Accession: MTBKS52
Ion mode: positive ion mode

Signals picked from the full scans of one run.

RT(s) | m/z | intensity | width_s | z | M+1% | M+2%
915 | 143.967 | 9.6e1 | 7 | - | - | -
918 | 593.281 | 3.1e2 | 5 | 1 | 42 | 13
920 | 141.989 | 8.0e1 | 2 | - | - | -
921 | 182.969 | 7.0e1 | 12 | 1 | 19 | -
924 | 334.319 | 1.1e2 | 7 | - | - | -
925 | 143.965 | 8.1e1 | 36 | - | - | -
926 | 141.987 | 7.3e1 | 10 | - | - | -
930 | 334.316 | 7.2e1 | 4 | - | - | -
931 | 144.988 | 5.9e1 | 15 | - | - | -
933 | 243.893 | 6.3e1 | 4 | - | - | -
935 | 101.074 | 8.3e1 | 31 | - | - | -
940 | 338.349 | 2.0e2 | 11 | 1 | 26 | -
940 | 384.358 | 7.1e1 | 10 | - | - | -
940 | 406.336 | 1.1e2 | 9 | - | - | -
941 | 550.538 | 6.0e1 | 13 | - | - | -
943 | 763.444 | 6.2e1 | 3 | - | - | -
944 | 841.523 | 6.0e1 | 4 | 1 | 66 | -
946 | 552.557 | 6.3e1 | 31 | - | - | -
947 | 395.229 | 1.9e2 | 4 | 1 | 26 | 48
950 | 566.568 | 6.6e1 | 24 | - | - | -
954 | 580.585 | 6.6e1 | 29 | 1 | 51 | -
954 | 592.590 | 6.6e1 | 8 | - | - | -
957 | 284.298 | 8.1e2 | 5 | - | - | -
958 | 578.569 | 6.7e1 | 29 | - | - | -
959 | 250.181 | 8.4e1 | 3 | - | - | -
960 | 228.200 | 6.7e1 | 5 | - | - | -
961 | 310.290 | 2.2e3 | 2 | - | - | -
961 | 311.315 | 1.2e3 | 5 | 1 | 14 | 3
961 | 293.289 | 2.6e2 | 5 | 1 | 23 | -
961 | 310.740 | 2.2e2 | 3 | - | - | -
961 | 619.617 | 2.0e2 | 4 | 1 | 51 | -
961 | 310.819 | 1.4e2 | 3 | - | - | -
962 | 222.152 | 6.9e1 | 4 | - | - | -
970 | 336.323 | 1.5e3 | 2 | - | - | -
970 | 337.336 | 4.9e2 | 4 | - | - | -
970 | 319.305 | 4.3e2 | 4 | - | - | -
970 | 290.215 | 8.5e1 | 3 | - | - | -
971 | 268.234 | 8.6e1 | 3 | - | - | -
974 | 566.570 | 6.5e1 | 28 | - | - | -
979 | 580.578 | 6.1e1 | 5 | - | - | -
985 | 610.194 | 8.6e1 | 9 | - | - | -
987 | 144.988 | 8.2e1 | 91 | 1 | 8 | 68
991 | 324.333 | 2.5e2 | 4 | 1 | 23 | -
994 | 101.074 | 1.5e2 | 57 | - | - | -
999 | 413.272 | 7.8e2 | 4 | 1 | 28 | -
999 | 391.290 | 7.1e2 | 4 | 1 | 24 | -
999 | 149.029 | 1.9e2 | 4 | - | - | -
999 | 803.550 | 1.7e2 | 4 | - | - | -
1000 | 279.169 | 8.3e1 | 2 | - | - | -
1001 | 393.305 | 2.0e2 | 4 | - | - | -
1008 | 536.170 | 1.0e2 | 4 | 1 | 57 | 47
1009 | 391.296 | 6.5e1 | 10 | - | - | -
1018 | 266.178 | 2.4e2 | 6 | - | - | -
1019 | 340.368 | 3.2e2 | 3 | - | - | -
1019 | 360.330 | 7.6e1 | 6 | - | - | -
1019 | 392.322 | 6.8e1 | 4 | - | - | -
1019 | 376.327 | 6.3e1 | 3 | - | - | -
1019 | 675.680 | 5.0e3 | 3 | 1 | 45 | 10
1019 | 339.333 | 2.4e3 | 2 | - | - | -
1019 | 338.780 | 1.8e3 | 3 | - | - | -
1019 | 338.882 | 1.8e3 | 3 | - | - | -
1019 | 321.320 | 6.9e2 | 4 | 1 | 27 | -
1019 | 406.333 | 5.6e2 | 3 | 1 | 24 | -
1019 | 338.622 | 4.9e2 | 4 | - | - | -
1019 | 228.200 | 2.4e2 | 7 | - | - | -
1019 | 339.879 | 1.3e2 | 3 | - | - | -
1019 | 697.663 | 9.7e1 | 3 | 1 | 47 | -
1019 | 303.310 | 8.4e1 | 4 | - | - | -
1019 | 374.314 | 8.2e1 | 4 | - | - | -
1019 | 360.336 | 8.2e1 | 5 | - | - | -
1020 | 228.202 | 2.5e2 | 6 | - | - | -
1020 | 374.309 | 8.2e1 | 4 | - | - | -
1020 | 284.191 | 1.1e2 | 6 | - | - | -
1020 | 313.334 | 9.4e1 | 4 | - | - | -
1020 | 649.659 | 7.5e1 | 3 | - | - | -
1020 | 650.669 | 6.7e1 | 4 | - | - | -
1021 | 312.331 | 4.1e2 | 4 | 1 | 21 | -
1021 | 250.184 | 2.9e2 | 7 | 1 | 19 | -
1025 | 340.353 | 6.0e1 | 4 | - | - | -
1026 | 708.518 | 2.1e2 | 5 | 1 | 44 | -
1026 | 663.457 | 1.8e2 | 5 | 1 | 48 | -
1027 | 750.529 | 5.0e2 | 5 | 1 | 54 | -
1027 | 764.543 | 3.0e2 | 5 | 1 | 45 | -
1027 | 685.443 | 2.1e2 | 7 | 1 | 48 | -
1027 | 763.522 | 1.7e2 | 7 | - | - | -
1027 | 742.505 | 1.6e2 | 6 | 1 | 55 | 21
1027 | 694.504 | 9.3e1 | 6 | 1 | 46 | -
1027 | 765.543 | 1.3e2 | 7 | - | - | -
1028 | 144.988 | 7.5e1 | 26 | - | - | -
1029 | 636.646 | 6.1e1 | 9 | - | - | -
1029 | 620.612 | 6.2e1 | 3 | - | - | -
1029 | 622.631 | 5.9e1 | 4 | - | - | -
1030 | 102.131 | 6.1e1 | 12 | - | - | -
1030 | 648.636 | 6.0e1 | 14 | - | - | -
1031 | 594.602 | 7.7e1 | 13 | 1 | 54 | -
1031 | 592.579 | 6.6e1 | 4 | 1 | 56 | -
1033 | 596.619 | 7.2e1 | 3 | - | - | -
1034 | 578.562 | 6.6e1 | 6 | - | - | -
1034 | 580.579 | 6.4e1 | 16 | - | - | -
1035 | 604.582 | 6.0e1 | 7 | - | - | -
1037 | 636.646 | 7.1e1 | 8 | - | - | -
1038 | 582.599 | 6.3e1 | 12 | - | - | -
1039 | 648.650 | 6.5e1 | 7 | - | - | -
1040 | 618.593 | 6.0e1 | 7 | - | - | -
1040 | 596.612 | 6.0e1 | 5 | - | - | -
1041 | 632.615 | 6.1e1 | 6 | - | - | -
1041 | 594.598 | 5.9e1 | 16 | - | - | -
1043 | 338.348 | 1.1e2 | 10 | - | - | -
1044 | 622.632 | 7.9e1 | 16 | - | - | -
1044 | 606.596 | 7.7e1 | 15 | - | - | -
1045 | 578.577 | 6.3e1 | 8 | - | - | -
1046 | 592.582 | 6.4e1 | 16 | - | - | -
1047 | 566.569 | 6.3e1 | 12 | - | - | -
1048 | 606.607 | 6.7e1 | 7 | - | - | -
1048 | 608.609 | 6.1e1 | 7 | - | - | -
1048 | 648.642 | 6.8e1 | 11 | - | - | -
1049 | 634.618 | 6.5e1 | 5 | - | - | -
1049 | 624.633 | 6.6e1 | 6 | - | - | -
1050 | 636.632 | 6.1e1 | 13 | - | - | -
1051 | 578.567 | 5.9e1 | 3 | - | - | -
1055 | 338.346 | 7.2e1 | 5 | - | - | -
1055 | 171.190 | 2.4e2 | 3 | - | - | -
1055 | 102.131 | 1.0e2 | 5 | - | - | -
1056 | 103.961 | 1.2e2 | 5 | - | - | -
1056 | 100.115 | 9.4e1 | 4 | - | - | -
1056 | 105.959 | 6.4e1 | 5 | - | - | -
1058 | 566.897 | 6.0e1 | 5 | - | - | -
1058 | 430.924 | 1.1e2 | 11 | - | - | -
1060 | 226.958 | 1.6e2 | 11 | - | - | -
1060 | 362.937 | 7.0e1 | 8 | - | - | -
1060 | 265.967 | 6.5e1 | 4 | - | - | -
1060 | 634.629 | 7.1e1 | 15 | - | - | -
1061 | 594.599 | 6.5e1 | 5 | - | - | -
1062 | 265.971 | 7.2e1 | 4 | - | - | -
1062 | 636.642 | 7.0e1 | 8 | - | - | -
1062 | 592.578 | 6.5e1 | 6 | - | - | -
1063 | 620.611 | 8.0e1 | 18 | - | - | -
1063 | 618.597 | 6.1e1 | 20 | - | - | -
1063 | 622.628 | 6.6e1 | 5 | - | - | -
1063 | 604.584 | 6.1e1 | 6 | - | - | -
1064 | 634.622 | 7.0e1 | 3 | - | - | -
1064 | 648.646 | 6.6e1 | 10 | - | - | -
1064 | 660.643 | 6.2e1 | 6 | - | - | -
1064 | 338.351 | 6.0e1 | 11 | - | - | -
1064 | 624.640 | 6.4e1 | 8 | - | - | -
1064 | 630.596 | 6.3e1 | 26 | - | - | -
1064 | 596.606 | 6.2e1 | 10 | - | - | -
1065 | 650.657 | 6.2e1 | 5 | - | - | -
1065 | 634.632 | 6.9e1 | 2 | - | - | -
1066 | 594.594 | 7.5e1 | 4 | - | - | -
1066 | 632.605 | 6.9e1 | 11 | - | - | -
1066 | 662.653 | 6.6e1 | 11 | - | - | -
1067 | 103.961 | 1.2e2 | 8 | - | - | -
1067 | 608.609 | 7.9e1 | 10 | - | - | -
1068 | 146.985 | 1.9e2 | 15 | - | - | -
1069 | 453.793 | 5.1e2 | 2 | - | - | -
1069 | 149.958 | 3.6e2 | 2 | - | - | -
1069 | 303.890 | 1.8e2 | 4 | - | - | -
1069 | 102.510 | 1.1e2 | 2 | - | - | -
1069 | 115.969 | 9.9e1 | 3 | - | - | -
1070 | 243.893 | 1.3e2 | 4 | - | - | -
1070 | 245.887 | 9.6e1 | 4 | - | - | -
1070 | 270.894 | 9.3e1 | 5 | - | - | -
1071 | 282.918 | 1.0e2 | 5 | - | - | -
1073 | 241.890 | 4.5e2 | 7 | 1 | 23 | -
1073 | 213.896 | 9.2e1 | 6 | - | - | -
1073 | 165.990 | 6.3e1 | 5 | - | - | -
1073 | 172.964 | 1.1e2 | 4 | - | - | -
1074 | 131.934 | 9.0e1 | 4 | - | - | -
1075 | 158.966 | 3.1e2 | 19 | - | - | -
1075 | 201.015 | 9.5e1 | 8 | - | - | -
1076 | 130.971 | 1.8e2 | 20 | - | - | -
1076 | 110.022 | 2.1e2 | 16 | - | - | -
1078 | 141.960 | 6.9e2 | 48 | - | - | -
1078 | 182.989 | 2.3e2 | 11 | - | - | -
1078 | 128.957 | 1.5e2 | 18 | - | - | -
1078 | 139.971 | 8.5e1 | 8 | - | - | -
1078 | 147.973 | 6.3e1 | 12 | - | - | -
1079 | 154.998 | 2.1e2 | 11 | - | - | -
1079 | 159.974 | 6.3e1 | 9 | - | - | -
1079 | 408.796 | 8.4e1 | 12 | - | - | -
1079 | 114.972 | 6.4e1 | 19 | - | - | -
1082 | 113.965 | 5.9e2 | 26 | - | - | -
1082 | 258.891 | 1.5e2 | 4 | - | - | -
1082 | 142.967 | 7.7e1 | 17 | - | - | -
1082 | 363.798 | 7.0e1 | 17 | - | - | -
1084 | 258.894 | 1.5e2 | 13 | - | - | -
1084 | 159.974 | 7.1e1 | 16 | - | - | -
1085 | 287.897 | 1.2e2 | 11 | - | - | -
1086 | 246.870 | 1.6e2 | 19 | - | - | -
1086 | 363.803 | 6.3e1 | 5 | - | - | -
1088 | 139.969 | 8.0e1 | 10 | - | - | -
1092 | 128.958 | 6.9e1 | 17 | - | - | -
1095 | 139.970 | 6.1e1 | 28 | - | - | -
1096 | 246.868 | 9.1e1 | 8 | - | - | -
1097 | 182.986 | 6.1e1 | 9 | - | - | -
1100 | 142.965 | 6.1e1 | 7 | - | - | -
1101 | 155.005 | 6.9e1 | 6 | 1 | 18 | -
1127 | 158.969 | 6.2e1 | 27 | - | - | -
